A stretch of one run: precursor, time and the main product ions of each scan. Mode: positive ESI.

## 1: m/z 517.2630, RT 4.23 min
87.045   26
87.050   40
89.062   56
89.067   39
103.034   41
103.038   100
104.047   37
121.088   19
131.073   43
133.085   77
135.125   21
147.068   27
149.027   41
152.051   23
175.104   19
216.134   24
249.160   47
270.121   24
270.142   21
282.072   19
287.066   34
295.102   25
322.253   22
359.146   19
383.159   35
386.142   27
396.994   24
405.241   26
418.294   21
419.074   34
445.163   24
471.122   19
483.253   41
494.229   69
499.264   27
517.264   37

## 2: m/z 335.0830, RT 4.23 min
70.068   5
91.054   5
103.056   7
107.052   36
112.117   7
119.049   20
119.056   35
120.048   6
121.066   4
128.068   6
147.122   4
152.128   6
154.060   5
163.087   5
164.066   5
171.996   9
182.153   6
195.083   14
196.143   8
197.098   4
200.117   5
200.170   5
210.151   25
211.149   6
213.092   100
215.050   31
215.060   35
231.104   5
235.144   9
241.979   5
253.160   5
276.197   4
279.065   7
287.163   6
300.192   8
318.205   7

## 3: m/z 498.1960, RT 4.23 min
84.082   14
84.087   5
86.096   4
96.055   4
100.113   6
105.075   5
107.045   5
109.113   8
112.114   5
132.062   11
133.100   8
144.103   5
145.108   5
175.143   5
175.149   11
231.076   4
246.126   6
270.142   10
271.137   9
288.132   5
288.148   25
306.154   7
307.730   4
331.140   7
337.070   100
338.078   8
342.157   5
358.215   6
359.163   7
386.250   4
410.333   4
421.245   4
428.234   4
462.265   8
480.359   4
481.303   4

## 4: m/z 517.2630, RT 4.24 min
72.884   32
89.063   80
100.118   28
103.041   69
103.047   100
129.057   27
130.055   21
131.068   21
131.075   22
134.125   22
144.099   36
162.079   23
173.145   30
175.102   53
175.115   25
204.061   21
215.055   94
250.170   35
280.998   28
283.189   42
291.121   62
297.107   32
301.153   26
303.061   27
320.245   37
331.101   31
335.974   25
373.178   22
410.189   31
411.221   56
412.164   24
414.130   26
436.150   31
450.173   26
463.250   26
482.218   22

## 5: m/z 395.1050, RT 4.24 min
112.110   21
115.044   7
119.051   61
121.042   12
123.124   9
127.078   8
135.040   8
136.073   12
136.084   10
140.076   7
149.061   7
163.123   10
197.099   28
197.128   14
213.092   8
216.073   9
225.090   100
225.104   20
225.172   11
233.070   7
233.082   18
234.149   10
254.073   8
255.110   7
258.097   9
314.140   7
314.207   7
315.131   7
315.150   7
325.122   12
354.137   7
355.076   8
360.161   39
360.176   16
377.187   7
378.189   18

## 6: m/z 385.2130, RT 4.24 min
89.062   36
96.049   26
101.069   17
103.039   24
103.071   18
109.076   17
112.113   17
114.094   100
117.074   21
133.101   17
135.118   16
149.016   23
149.029   34
159.081   16
167.165   15
173.137   19
185.082   21
186.112   48
207.063   19
208.173   19
221.169   22
233.096   22
236.168   19
238.146   21
243.143   17
256.087   16
256.164   17
261.132   17
262.052   17
271.154   16
304.123   30
350.085   22
367.057   22
367.179   19
368.197   26
385.217   17

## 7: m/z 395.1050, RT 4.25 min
107.054   5
119.050   46
119.057   9
127.077   4
127.082   8
136.071   8
136.080   24
137.054   5
137.065   8
146.066   4
149.021   4
149.068   6
168.166   5
169.108   16
179.086   5
197.092   12
197.104   6
215.033   4
225.090   100
225.104   30
233.080   26
236.110   6
241.098   4
255.070   6
263.101   7
273.089   4
297.114   6
298.196   4
315.131   4
325.134   9
342.162   4
343.138   7
360.154   20
360.171   20
377.180   8
378.173   23

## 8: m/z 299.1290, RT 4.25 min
69.045   11
96.079   10
96.083   18
112.112   14
114.091   62
116.038   15
119.058   10
121.074   13
131.092   10
137.135   12
145.985   10
149.023   30
149.032   10
160.009   24
172.121   10
176.067   10
179.075   11
199.062   89
200.064   21
200.151   11
209.169   18
210.072   10
216.996   15
217.067   37
217.083   40
220.143   13
249.049   11
254.088   14
264.070   12
266.186   20
281.141   100
281.157   30
282.151   31
282.177   10
285.114   11
299.131   23

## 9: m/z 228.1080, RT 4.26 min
91.056   4
106.063   5
107.051   3
107.075   23
118.065   3
120.080   34
121.084   3
121.109   2
146.102   2
171.018   2
175.137   2
183.082   8
196.106   2
196.113   7
196.123   5
198.078   2
198.092   12
199.093   2
212.108   82
212.129   5
213.115   100
214.128   5

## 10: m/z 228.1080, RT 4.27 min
77.041   2
103.054   2
106.062   5
107.051   5
107.070   11
107.077   9
120.082   49
121.086   11
146.061   3
183.083   4
184.079   3
184.085   2
188.073   3
196.106   3
196.118   15
197.118   2
198.087   6
198.099   4
199.101   3
212.108   96
213.115   100
214.120   18

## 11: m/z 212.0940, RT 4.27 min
83.083   12
83.089   21
84.040   32
84.047   100
88.960   14
91.057   71
103.037   11
106.069   19
112.112   68
115.055   11
127.051   18
129.070   21
139.053   10
142.083   12
143.085   11
145.070   10
152.063   28
152.071   18
157.065   22
165.070   46
165.080   12
166.079   17
167.082   14
169.067   16
170.071   13
170.082   12
170.099   13
180.090   13
181.079   10
194.110   13
195.083   30
195.092   14
196.080   29
196.110   20
197.081   20
204.986   16

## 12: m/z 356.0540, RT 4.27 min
96.080   17
100.109   23
112.107   17
112.115   25
114.090   62
123.080   10
125.059   17
149.024   100
152.104   9
156.006   10
158.112   12
160.988   20
167.995   19
184.134   9
188.081   12
195.037   9
204.974   69
204.983   65
207.062   12
210.088   11
210.160   15
213.203   11
223.006   9
227.142   12
228.164   12
237.169   13
240.199   22
257.090   9
260.225   16
263.021   14
274.149   9
296.234   9
308.119   13
338.237   16
339.158   10
353.005   32

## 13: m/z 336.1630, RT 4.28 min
83.090   5
95.059   2
107.050   52
112.112   75
119.050   10
137.073   6
145.071   3
155.082   11
167.083   2
173.093   18
185.096   3
195.082   3
213.091   100
214.095   6
236.110   2
237.163   8
238.140   4
238.152   2
255.133   3
255.172   66
318.185   13
318.212   4
318.226   2
319.231   3
319.249   3

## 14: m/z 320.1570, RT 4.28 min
112.113   2
228.175   100
229.179   11
256.174   3
274.180   21
274.195   4
275.183   5
302.178   5

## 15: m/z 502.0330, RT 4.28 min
81.030   5
104.029   9
105.035   6
144.103   5
149.024   42
180.056   7
180.074   5
191.054   8
191.127   8
220.950   8
220.959   9
226.004   15
233.955   5
235.990   8
242.002   6
249.990   6
252.998   6
255.109   8
268.016   8
269.998   24
279.982   29
295.980   24
296.026   5
297.983   5
297.994   7
323.969   12
341.983   21
373.175   5
385.973   100
385.989   37
386.967   13
393.146   6
454.679   5
466.123   8
471.149   8
485.233   6

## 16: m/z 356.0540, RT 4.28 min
91.060   10
111.043   10
112.112   19
114.094   20
121.027   15
121.033   17
149.015   33
149.024   100
150.024   13
150.032   13
167.047   27
170.116   15
198.056   9
204.980   88
204.991   24
205.174   11
205.988   9
207.061   12
209.173   16
240.204   14
242.117   11
256.075   9
268.161   14
274.135   9
275.145   10
275.156   10
281.032   9
284.045   15
298.132   10
323.236   13
324.187   11
338.118   8
338.227   9
338.247   11
338.259   11
352.992   32

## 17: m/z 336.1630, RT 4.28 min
83.084   5
83.091   4
107.050   43
108.052   2
112.112   100
113.114   5
119.051   8
137.074   7
155.081   6
155.090   4
164.065   2
173.092   13
173.099   6
177.139   4
185.126   2
191.006   2
213.092   71
214.094   7
214.110   3
218.994   4
236.998   2
237.159   5
255.147   3
255.169   50
255.191   2
318.182   17
318.209   3
319.189   3
319.242   5
336.165   4

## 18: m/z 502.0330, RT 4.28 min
104.021   5
104.037   4
121.029   4
140.150   3
144.108   4
149.024   23
149.034   5
216.088   3
225.996   4
226.004   4
242.007   5
246.077   3
251.990   11
270.003   13
273.088   3
279.984   23
284.223   7
289.195   4
295.976   7
295.987   5
323.972   7
341.983   31
342.000   5
357.018   9
358.123   3
385.971   100
385.985   21
386.014   4
386.975   16
386.987   5
402.152   3
407.167   4
415.071   4
428.744   6
434.211   4
484.235   3

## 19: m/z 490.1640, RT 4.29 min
197.098   10
225.091   100
226.092   5
226.102   4
277.194   2
357.017   3
407.132   7

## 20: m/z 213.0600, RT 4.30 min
66.000   4
79.991   21
91.055   100
92.028   3
92.060   9
93.988   59
97.004   5
108.082   3
115.006   6
119.049   36
119.057   16
119.111   4
120.051   5
121.029   9
122.035   5
128.063   6
128.070   3
131.932   3
142.085   4
143.082   3
144.088   3
149.019   6
149.028   10
149.039   3
152.063   7
152.070   4
166.079   5
170.074   6
170.080   3
177.071   3
181.089   4
184.082   3
186.982   5
197.060   5
204.979   7
213.061   5

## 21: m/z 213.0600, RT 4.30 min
56.969   2
65.039   5
65.997   3
77.041   3
79.986   4
79.990   7
79.996   13
91.055   100
92.027   10
92.059   10
93.988   39
102.999   2
103.049   2
107.048   4
107.054   3
113.000   3
115.008   2
119.049   33
120.057   3
121.028   7
129.081   2
142.083   2
149.020   8
149.027   15
152.056   2
157.072   8
158.977   2
165.072   8
167.051   4
170.070   2
181.076   6
194.095   3
196.045   5
213.059   6

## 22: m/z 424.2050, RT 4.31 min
84.081   25
90.054   5
91.053   14
107.054   4
109.030   6
112.114   100
114.096   6
120.081   4
127.040   8
144.098   7
144.105   10
145.053   7
152.105   7
166.121   4
172.133   31
173.145   4
186.121   3
187.063   6
192.090   4
244.159   4
274.160   7
280.155   13
288.139   8
298.160   4
307.049   3
312.136   5
316.171   24
316.185   12
316.196   7
317.184   6
343.128   5
344.141   5
364.227   5
378.138   4
406.195   6
407.261   4

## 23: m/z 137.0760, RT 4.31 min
65.039   5
65.043   5
66.046   3
67.055   3
68.051   5
77.043   5
79.053   4
80.052   3
81.048   8
81.058   3
82.070   4
84.080   3
91.055   29
93.074   10
94.027   3
95.061   100
96.070   82
96.960   4
96.964   3
97.075   14
106.959   3
107.061   3
109.071   3
109.080   5
109.088   6
120.046   4
120.079   3
121.076   8
122.039   4
122.080   4
122.085   7
122.095   3
135.098   6

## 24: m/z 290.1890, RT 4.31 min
81.045   7
98.075   4
107.054   2
151.126   2
163.124   100
164.120   3
164.130   6
193.136   2
202.134   2
208.139   6
208.147   13
209.051   2
209.125   5
209.134   5

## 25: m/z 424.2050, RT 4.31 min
83.086   10
84.081   55
90.058   15
91.056   44
111.087   7
112.114   100
113.114   8
124.071   7
127.041   10
144.102   32
145.044   7
145.054   14
149.021   9
152.107   15
153.106   9
167.084   10
172.133   73
180.099   8
187.052   8
202.173   14
225.096   11
270.131   8
281.204   9
288.131   10
288.149   14
289.109   8
289.148   9
298.175   8
316.173   58
316.194   13
366.172   8
406.218   14
407.111   8
407.197   10
407.240   7
424.203   9

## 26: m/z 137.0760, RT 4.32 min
55.933   5
66.042   4
68.050   5
80.048   10
81.046   18
83.064   14
91.052   5
91.059   4
92.052   5
93.042   8
94.044   6
94.066   6
95.061   100
95.069   38
96.065   24
96.070   64
96.075   18
97.067   4
97.075   5
107.059   8
109.075   5
120.046   6
120.054   4
120.066   5
120.080   4
121.076   5
121.083   6
121.100   4
122.081   16
122.088   10
135.093   4

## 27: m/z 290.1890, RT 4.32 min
69.048   3
81.044   11
81.051   4
83.085   4
98.070   2
111.054   3
163.123   100
164.108   3
164.130   7
208.144   12
209.129   17
209.152   4
245.116   3

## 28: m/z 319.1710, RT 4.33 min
83.086   5
109.038   11
109.048   9
112.109   3
137.035   100
137.073   4
138.040   6
139.059   5
148.116   4
155.039   28
155.047   81
156.059   5
179.084   5
193.005   7
197.095   3
200.119   3
205.140   5
206.114   3
213.046   4
216.183   5
217.021   3
217.143   4
219.117   3
219.152   3
219.947   4
227.075   4
236.996   22
237.126   46
238.126   17
243.155   5
265.156   4
277.057   3
279.127   3
302.207   4
313.201   4
319.167   3

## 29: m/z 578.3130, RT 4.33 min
86.100   13
89.057   18
89.064   17
95.060   11
99.096   12
103.040   39
103.045   52
104.046   18
132.077   21
133.080   21
133.090   100
147.068   41
161.114   11
175.096   11
175.103   23
177.028   12
177.112   14
178.115   12
180.102   13
191.092   28
201.093   19
221.135   11
235.115   19
243.038   12
278.085   13
295.197   14
300.112   18
316.055   12
371.229   48
449.283   15
461.908   13
493.389   18
509.227   12
516.249   36
561.307   13
562.236   15

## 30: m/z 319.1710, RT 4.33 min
82.026   3
83.089   3
109.038   9
109.045   8
112.118   4
137.036   100
138.038   3
138.052   4
139.088   2
149.026   7
155.045   66
155.054   14
156.046   3
156.058   4
156.086   2
185.095   2
192.074   4
193.002   4
219.118   3
219.942   4
221.050   2
236.996   6
237.012   3
237.118   26
237.129   48
237.156   2
238.118   3
238.127   4
238.145   5
302.204   2

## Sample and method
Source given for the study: cover crops
Preparation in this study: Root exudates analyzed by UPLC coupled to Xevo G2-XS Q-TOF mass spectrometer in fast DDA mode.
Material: root exudate
Project: CoverCrop RootExudates LCMS/MS DDA
Repository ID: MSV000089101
